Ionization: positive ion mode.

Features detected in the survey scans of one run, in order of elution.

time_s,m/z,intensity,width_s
42,125.046,1.0e1,3
43,410.923,8.8e1,3
43,524.906,6.7e1,3
43,527.869,5.2e1,3
43,614.881,4.1e1,4
43,117.949,4.9e1,4
43,645.831,3.7e1,4
43,271.951,2.9e1,3
43,368.879,2.5e1,3
44,129.039,8.6e1,4
44,285.889,2.7e1,4
47,782.644,6.1e1,3
47,612.712,9.7e1,4
47,1050.491,7.2e1,3
49,214.854,9.1e1,3
50,134.052,4.6e1,3
51,184.074,8.5e1,5
51,258.117,8.4e1,2
52,118.091,3.9e1,3
53,310.821,5.4e1,3
53,221.021,1.4e1,4
53,456.130,7.4e1,3
54,249.038,5.1e1,5
55,351.057,2.5e1,3
56,261.044,1.0e2,3
56,133.063,7.8e1,6
56,115.039,4.0e1,5
57,475.180,8.7e1,3
58,837.144,6.5e1,4
59,247.050,9.9e1,7
59,460.198,7.6e1,3
59,843.153,3.1e1,5
60,210.944,4.4e1,6
60,247.053,7.2e1,3
62,130.971,9.1e0,6
62,277.033,9.5e1,6
62,231.973,1.3e1,4
63,102.055,1.2e1,6
63,233.976,9.1e0,4
63,159.946,9.1e0,6
64,127.043,2.4e1,4
64,143.954,1.2e1,4
64,129.035,1.0e1,4
64,349.063,8.1e0,3
65,324.981,1.9e1,5
65,553.041,1.4e1,5
65,346.996,4.1e0,5
65,141.955,1.3e1,4
65,222.953,9.1e0,4
65,429.868,4.1e0,4
66,130.054,4.5e1,17
66,369.036,7.2e0,4
67,138.052,8.7e0,4
68,114.079,1.5e1,9
68,128.960,1.7e1,3
70,363.003,3.9e1,4
70,115.045,2.2e1,5
71,193.925,7.1e0,4
71,753.880,3.0e0,6
73,113.966,3.0e1,9
73,158.960,1.8e1,6
74,101.047,7.0e0,3
75,143.034,2.1e1,4
76,130.973,1.8e1,4
76,115.040,2.1e1,4
76,114.973,1.1e1,7
76,334.969,9.1e0,8
76,102.060,8.1e0,8
78,127.037,1.8e1,4
78,101.022,1.8e1,6
78,149.034,6.9e0,9
78,139.022,6.5e0,4
78,102.092,8.1e0,4
79,146.097,7.0e1,2
79,152.056,2.6e1,3
80,158.971,2.8e1,5
80,113.968,2.4e1,4
80,244.993,1.5e1,5
80,143.960,1.2e1,5
80,116.071,5.1e0,3
82,113.963,2.6e1,5
83,128.957,2.5e1,3
83,130.051,2.2e1,8
83,182.965,5.4e0,3
84,130.972,2.5e1,5
84,260.971,7.5e0,4
84,141.962,4.2e1,5
85,104.053,3.7e1,5
86,101.032,5.5e0,3
87,114.071,1.0e1,4
87,348.071,3.4e1,4
87,212.959,1.4e1,4
87,492.037,3.0e0,5
88,134.047,6.1e0,3
88,141.023,6.2e1,4
88,148.058,2.1e1,7
89,449.976,9.0e1,3
89,143.035,8.2e1,6
89,263.963,2.5e1,5
89,237.991,9.1e0,4
